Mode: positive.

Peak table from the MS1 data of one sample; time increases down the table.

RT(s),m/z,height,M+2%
834,341.267,2.7e1,-
834,606.632,1.3e1,-
835,337.280,6.7e1,-
835,112.519,3.3e1,-
835,137.968,2.3e1,-
835,702.542,1.7e1,-
836,111.523,6.8e1,-
836,640.118,7.1e0,-
836,223.997,6.3e1,-
836,438.412,2.2e1,-
836,484.467,1.2e1,-
837,491.268,2.6e1,-
837,103.957,5.1e0,-
838,186.980,3.2e1,-
838,578.206,4.1e1,-
839,243.896,4.3e1,-
839,447.255,1.1e2,-
839,618.611,1.5e1,-
839,114.016,1.4e1,-
839,111.111,9.1e0,-
840,111.520,5.9e1,-
840,541.200,4.7e1,-
840,144.987,1.6e1,-
840,185.125,7.1e0,-
841,158.972,1.8e1,-
841,540.487,1.5e1,-
841,224.994,1.2e1,-
841,313.941,9.8e0,-
841,506.266,6.4e1,-
841,141.000,6.0e1,-
841,540.203,3.7e1,-
841,145.960,2.5e1,-
841,137.972,2.3e1,-
841,101.073,2.0e1,-
841,680.141,8.1e0,-
842,468.462,1.7e1,-
842,112.518,4.4e1,-
842,101.507,1.5e1,-
843,186.984,4.4e1,-
843,399.318,2.5e1,-
844,154.977,3.2e1,-
844,338.275,2.0e1,-
844,183.967,1.4e1,-
844,101.010,1.2e1,-
844,114.019,9.1e0,-
844,115.971,3.2e1,-
845,302.983,5.3e1,-
845,506.480,2.0e1,-
845,454.434,1.6e1,-
845,312.271,9.9e1,-
845,337.275,5.9e1,-
845,607.150,1.1e1,-
846,355.293,3.8e1,-
846,128.951,1.1e1,-
846,156.994,1.1e1,-
846,113.966,2.8e1,-
846,178.996,2.1e1,-
846,424.416,1.0e1,-
847,457.247,3.2e1,-
847,490.471,1.3e1,-
847,125.982,1.0e1,-
847,608.628,2.2e1,-
847,524.527,1.6e1,-
848,101.075,2.6e1,-
848,114.019,1.2e1,-
848,578.202,4.5e1,-
848,337.158,4.0e1,-
849,568.559,1.6e1,-
849,593.617,9.8e0,-
849,243.891,3.9e1,-
849,596.638,2.1e1,-
850,468.455,2.2e1,-
850,590.569,1.4e1,-
850,417.260,3.1e1,-
850,187.001,2.6e1,-
850,650.657,1.6e1,-
851,606.600,2.1e1,-
851,125.977,1.8e1,-
851,594.571,1.8e1,-
851,588.534,1.0e1,-
851,607.623,9.4e0,-
851,115.964,2.8e1,-
852,540.196,3.1e1,-
852,137.971,2.0e1,-
852,223.997,5.3e1,-
852,302.983,5.0e1,-
852,566.540,1.4e1,-
852,560.530,1.4e1,-
853,538.533,1.7e1,-
853,647.648,8.1e0,-
853,182.970,7.9e1,-
853,478.441,2.8e1,-
853,100.013,2.0e1,-
854,115.969,3.1e1,-
854,111.522,6.1e1,-
854,711.469,5.3e1,-
854,186.981,4.4e1,-
854,735.478,2.0e1,-
854,156.999,1.4e1,-
854,616.583,1.1e1,-
855,531.411,1.1e2,-
855,711.491,5.0e1,-
855,634.630,1.8e1,-
855,125.975,1.2e1,-
856,552.555,3.1e1,-
856,271.094,2.5e1,-
856,638.687,9.1e0,-
856,154.973,2.4e1,-
857,100.509,7.9e1,-
857,539.193,1.1e2,-
857,137.968,2.1e1,-
857,541.551,1.6e1,-
857,593.599,1.4e1,-
857,101.015,1.0e1,-
858,138.983,2.1e1,-
858,493.433,1.0e1,-
859,490.441,2.7e1,-
859,582.600,2.6e1,-
859,483.459,1.6e1,-
859,634.423,1.4e1,-
859,440.405,1.2e1,-
859,578.198,3.4e1,-
859,527.234,2.9e1,-
859,624.671,2.0e1,-
859,596.582,1.8e1,-
860,566.557,3.3e1,-
860,101.075,2.9e1,-
860,290.616,2.3e1,-
860,549.510,2.1e1,-
861,182.966,8.0e1,-
861,520.491,2.8e1,-
861,117.964,1.7e1,-
861,476.447,1.4e1,-
861,506.479,2.9e1,-
861,594.612,2.7e1,-
861,494.479,2.6e1,-
862,110.019,2.6e1,-
862,632.603,2.0e1,-
862,271.099,1.5e1,-
862,111.520,5.7e1,-
863,465.431,1.0e1,-
863,141.993,3.4e1,-
863,576.556,2.4e1,-
863,537.162,9.1e0,-
864,100.014,2.4e1,-
864,464.420,1.2e1,-
864,611.654,1.0e1,-
864,514.504,8.1e0,-
864,182.969,8.0e1,-
864,592.594,3.4e1,-
864,145.962,2.8e1,-
864,546.505,2.3e1,-
864,624.650,1.8e1,-
865,443.345,5.6e1,-
865,115.964,3.6e1,-
865,101.008,1.0e1,-
865,567.568,1.5e1,-
866,553.551,2.0e1,-
867,492.465,3.6e1,-
867,538.526,2.2e1,-
867,138.974,1.7e1,-
867,100.960,1.1e1,-
868,468.454,2.9e1,-
868,498.516,2.0e1,-
868,146.988,1.1e1,-
868,113.020,3.4e1,-
868,443.334,2.8e1,-
868,490.442,2.6e1,-
868,678.668,1.3e1,-
869,428.400,7.1e0,-
869,223.990,6.3e1,-
869,580.596,3.8e1,-
870,115.968,3.0e1,-
870,112.521,3.9e1,-
870,606.607,3.3e1,-
870,591.576,1.8e1,-
871,143.967,7.3e1,-
871,598.559,1.9e1,-
871,688.674,1.6e1,-
871,494.480,4.8e1,-
871,110.022,2.4e1,-
871,178.994,1.9e1,-
871,605.592,1.3e1,-
872,111.523,7.4e1,-
872,142.992,2.2e1,-
872,186.983,4.1e1,-
872,506.470,3.7e1,-
873,664.659,1.8e1,-
873,113.966,1.8e1,-
873,157.004,1.8e1,-
873,140.999,5.6e1,-
873,604.586,3.2e1,-
873,506.289,1.5e1,-
874,524.519,3.8e1,-
875,480.461,5.0e1,-
875,101.069,3.2e1,-
875,113.015,3.2e1,-
875,533.490,1.8e1,-
876,243.889,4.7e1,-
876,549.500,2.0e1,-
